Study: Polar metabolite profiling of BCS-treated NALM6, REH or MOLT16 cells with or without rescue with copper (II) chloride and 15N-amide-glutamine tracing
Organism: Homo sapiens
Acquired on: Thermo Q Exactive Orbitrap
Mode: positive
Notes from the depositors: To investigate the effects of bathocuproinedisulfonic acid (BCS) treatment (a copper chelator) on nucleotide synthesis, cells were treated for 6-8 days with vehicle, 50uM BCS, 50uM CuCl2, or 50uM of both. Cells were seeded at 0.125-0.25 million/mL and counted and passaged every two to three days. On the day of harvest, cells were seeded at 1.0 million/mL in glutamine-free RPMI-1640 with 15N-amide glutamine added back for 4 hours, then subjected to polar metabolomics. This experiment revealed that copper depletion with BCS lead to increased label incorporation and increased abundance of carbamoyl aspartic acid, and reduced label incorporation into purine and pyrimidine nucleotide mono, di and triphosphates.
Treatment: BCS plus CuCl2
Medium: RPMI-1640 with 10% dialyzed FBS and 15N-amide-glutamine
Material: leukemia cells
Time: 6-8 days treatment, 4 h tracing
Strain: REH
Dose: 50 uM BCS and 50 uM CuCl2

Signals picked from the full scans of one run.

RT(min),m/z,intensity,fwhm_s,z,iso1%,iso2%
8.99,248.095,1.3e5,9,-,-,-
8.99,322.112,1.2e5,13,-,-,-
8.99,421.107,1.2e5,20,-,-,-
8.99,232.101,1.1e5,12,-,-,-
8.99,284.097,9.9e4,12,-,-,-
8.99,138.092,9.8e4,12,-,-,-
8.99,350.118,9.5e4,7,-,-,-
8.99,227.055,8.9e4,9,-,-,-
9.01,248.034,5.9e5,10,-,-,-
9.01,391.097,5.2e5,12,-,-,-
9.01,419.081,4.1e5,23,-,-,-
9.01,110.071,3.7e5,15,-,-,-
9.01,383.011,3.1e5,12,-,-,-
9.01,164.091,3.1e5,18,-,-,-
9.01,353.118,2.4e5,23,-,-,-
9.01,316.063,2.1e5,6,-,-,-
9.01,188.103,1.8e5,12,-,-,-
9.01,344.096,1.3e5,10,-,-,-
9.01,258.054,1.2e5,19,-,-,-
9.01,348.091,1.1e5,15,-,-,-
9.01,458.086,1.1e5,13,-,-,-
9.01,379.133,1.1e5,12,-,-,-
9.01,352.122,9.2e4,6,-,-,-
9.01,145.050,8.1e4,7,-,-,-
9.04,348.069,8.9e5,13,-,-,-
9.04,350.063,5.9e5,13,-,-,-
9.04,379.097,2.1e5,31,-,-,-
9.04,72.081,1.9e5,13,-,-,-
9.04,168.029,1.5e5,9,-,-,-
9.04,272.075,1.2e5,9,-,-,-
9.04,352.086,1.0e5,20,-,-,-
9.04,194.085,9.4e4,9,-,-,-
9.04,423.123,8.8e4,7,-,-,-
9.04,315.173,7.9e4,6,-,-,-
9.04,228.232,7.6e4,7,-,-,-
9.06,189.196,2.6e5,39,-,-,-
9.06,164.067,2.4e5,28,-,-,-
9.06,228.111,1.9e5,10,-,-,-
9.06,721.503,1.8e5,31,-,-,-
9.06,190.050,1.3e5,18,-,-,-
9.06,158.165,1.2e5,12,-,-,-
9.06,119.090,1.0e5,13,-,-,-
9.09,686.093,3.6e5,10,-,-,-
9.09,582.988,2.4e5,15,-,-,-
9.09,542.069,1.2e5,7,-,-,-
9.09,164.144,9.4e4,10,-,-,-
9.11,148.065,4.2e5,9,-,-,-
9.11,332.561,3.7e5,10,-,-,-
9.11,230.186,2.7e5,15,-,-,-
9.11,458.100,1.9e5,13,-,-,-
9.11,251.185,1.7e5,26,-,-,-
9.11,349.073,1.4e5,15,-,-,-
9.11,178.159,9.7e4,7,-,-,-
9.13,73.790,5.0e5,13,-,-,-
9.13,113.107,1.3e5,20,-,-,-
9.13,73.901,1.3e5,7,-,-,-
9.16,172.080,8.7e5,19,-,-,-
9.16,130.043,8.3e5,13,-,-,-
9.16,789.125,4.1e5,13,-,-,-
9.16,143.049,3.1e5,13,-,-,-
9.16,170.097,2.0e5,25,-,-,-
9.16,318.091,1.9e5,13,-,-,-
9.16,914.142,1.8e5,9,-,-,-
9.18,508.123,6.0e5,15,-,-,-
9.18,398.031,4.9e5,9,-,-,-
9.18,773.070,4.4e5,9,-,-,-
9.18,127.022,3.5e5,13,-,-,-
9.18,85.052,3.4e5,9,-,-,-
9.18,108.011,3.1e5,12,-,-,-
9.18,136.112,2.5e5,29,-,-,-
9.18,103.052,2.2e5,13,-,-,-
9.18,253.032,2.0e5,7,-,-,-
9.18,92.017,1.2e5,15,-,-,-
9.21,167.049,8.3e5,12,-,-,-
9.21,123.055,8.2e5,23,-,-,-
9.21,437.091,6.2e5,20,1,34,-
9.21,412.097,2.4e5,22,-,-,-
9.21,273.018,2.1e5,7,-,-,-
9.21,449.050,2.1e5,10,-,-,-
9.21,113.036,1.3e5,10,-,-,-
9.23,183.040,8.7e5,12,-,-,-
9.23,192.087,6.8e5,31,-,-,-
9.23,523.048,4.8e5,9,-,-,-
9.23,611.082,4.8e5,9,-,-,-
9.23,848.126,3.2e5,12,-,-,-
9.23,75.031,2.3e5,17,-,-,-
9.23,127.019,2.0e5,10,-,-,-
9.25,416.065,3.9e5,23,-,-,-
9.25,85.041,2.9e5,15,-,-,-
9.25,90.091,1.0e5,13,-,-,-
9.28,486.071,8.4e5,12,1,19,-
9.28,144.982,7.2e5,26,-,-,-
9.28,148.027,7.0e5,13,-,-,-
9.28,130.012,6.5e5,12,-,-,-
9.28,236.076,6.0e5,22,-,-,-
9.28,103.071,3.8e5,10,-,-,-
9.28,243.097,3.2e5,23,-,-,-
9.28,146.981,3.0e5,26,-,-,-
9.28,179.064,2.6e5,181,-,-,-
9.28,419.109,2.2e5,19,-,-,-
9.28,204.050,2.2e5,13,-,-,-
9.28,151.081,1.9e5,12,-,-,-
9.30,131.042,5.4e5,19,-,-,-
9.30,85.028,4.7e5,23,-,-,-
9.30,148.095,3.6e5,15,-,-,-
9.30,130.037,3.4e5,16,-,-,-
9.30,362.107,2.8e5,13,-,-,-
9.30,393.081,2.3e5,15,-,-,-
9.30,344.096,2.1e5,32,-,-,-
9.30,485.074,2.0e5,16,-,-,-
9.30,142.022,1.9e5,10,-,-,-
9.30,195.070,1.8e5,12,-,-,-
9.30,394.144,1.7e5,9,-,-,-
9.30,127.050,1.7e5,16,-,-,-
9.30,80.050,1.5e5,9,-,-,-
9.33,130.062,6.9e5,9,-,-,-
9.33,394.077,6.7e5,22,-,-,-
9.33,379.085,5.4e5,22,-,-,-
9.33,368.080,5.4e5,17,-,-,-
9.33,435.018,3.6e5,14,-,-,-
9.33,246.060,2.9e5,22,-,-,-
9.33,296.050,2.9e5,13,-,-,-
9.33,626.976,2.4e5,12,-,-,-
9.33,353.118,1.9e5,10,-,-,-
9.33,373.036,1.7e5,9,-,-,-
9.33,202.083,1.6e5,12,-,-,-
9.33,73.028,1.4e5,17,-,-,-
9.35,237.006,6.7e5,17,-,-,-
9.35,360.148,5.5e5,16,-,-,-
9.35,133.054,4.5e5,10,-,-,-
9.35,265.102,4.3e5,23,-,-,-
9.35,363.061,3.3e5,16,-,-,-
9.35,164.085,3.0e5,25,-,-,-
9.35,284.028,2.9e5,14,-,-,-
9.35,70.029,2.1e5,7,-,-,-
9.35,211.071,2.0e5,20,-,-,-
9.35,314.107,1.8e5,13,-,-,-
9.35,272.042,1.8e5,13,-,-,-
9.38,363.113,8.5e5,15,-,-,-
9.38,255.016,7.6e5,17,-,-,-
9.38,311.049,7.1e5,12,-,-,-
9.38,551.074,6.4e5,17,-,-,-
9.38,344.071,4.9e5,20,-,-,-
9.38,133.067,4.7e5,7,-,-,-
9.38,492.114,4.5e5,13,-,-,-
9.38,337.094,3.7e5,16,-,-,-
9.38,458.086,3.5e5,20,-,-,-
9.38,366.052,3.0e5,12,-,-,-
9.38,375.051,3.0e5,20,-,-,-
9.38,274.091,2.9e5,26,-,-,-
9.38,183.077,2.7e5,19,-,-,-
9.38,111.008,2.4e5,19,-,-,-
9.38,414.059,2.0e5,7,-,-,-
9.38,235.092,1.9e5,14,-,-,-
9.38,204.070,1.5e5,13,-,-,-
9.40,361.181,9.2e5,12,-,-,-
9.40,74.024,7.9e5,13,-,-,-
9.40,157.061,7.6e5,16,-,-,-
9.40,266.086,7.0e5,28,-,-,-
9.40,209.056,4.8e5,7,-,-,-
9.40,365.081,4.8e5,17,-,-,-
9.40,318.080,4.5e5,12,-,-,-
9.40,320.107,3.7e5,15,-,-,-
9.40,264.084,3.6e5,10,-,-,-
9.40,222.061,3.5e5,22,-,-,-
9.40,137.034,2.9e5,22,-,-,-
9.40,517.130,2.5e5,20,-,-,-
9.40,181.061,2.3e5,7,-,-,-
9.40,189.051,2.1e5,16,-,-,-
9.40,463.119,2.1e5,20,-,-,-
9.40,323.059,2.0e5,15,-,-,-
9.40,272.076,1.2e5,10,-,-,-
9.42,88.039,9.4e5,13,-,-,-
9.42,197.056,9.1e5,13,-,-,-
9.42,447.104,8.5e5,10,-,-,-
9.42,334.123,4.3e5,14,-,-,-
9.42,217.082,4.3e5,22,-,-,-
9.42,456.071,3.6e5,19,-,-,-
9.42,170.045,3.4e5,12,-,-,-
9.42,270.053,3.4e5,23,-,-,-
9.42,267.060,3.1e5,12,-,-,-
9.42,127.039,3.0e5,28,-,-,-
9.42,474.081,2.8e5,9,-,-,-
9.42,342.101,2.6e5,13,-,-,-
9.42,666.129,2.5e5,7,-,-,-
9.42,346.086,2.3e5,9,-,-,-
9.42,145.061,2.2e5,10,-,-,-
9.42,431.092,2.1e5,16,-,-,-
9.42,423.123,2.1e5,12,-,-,-
9.42,391.017,2.0e5,17,-,-,-
9.42,377.027,2.0e5,22,-,-,-
9.42,140.034,1.8e5,19,-,-,-
9.42,177.066,1.7e5,9,-,-,-
9.42,163.112,1.6e5,17,-,-,-
9.42,348.091,1.5e5,17,-,-,-
9.42,124.040,1.5e5,9,-,-,-
9.42,309.091,1.4e5,14,-,-,-
9.45,375.039,9.4e5,23,1,30,-
9.45,429.058,9.0e5,12,1,42,-
9.45,204.044,8.5e5,19,-,-,-
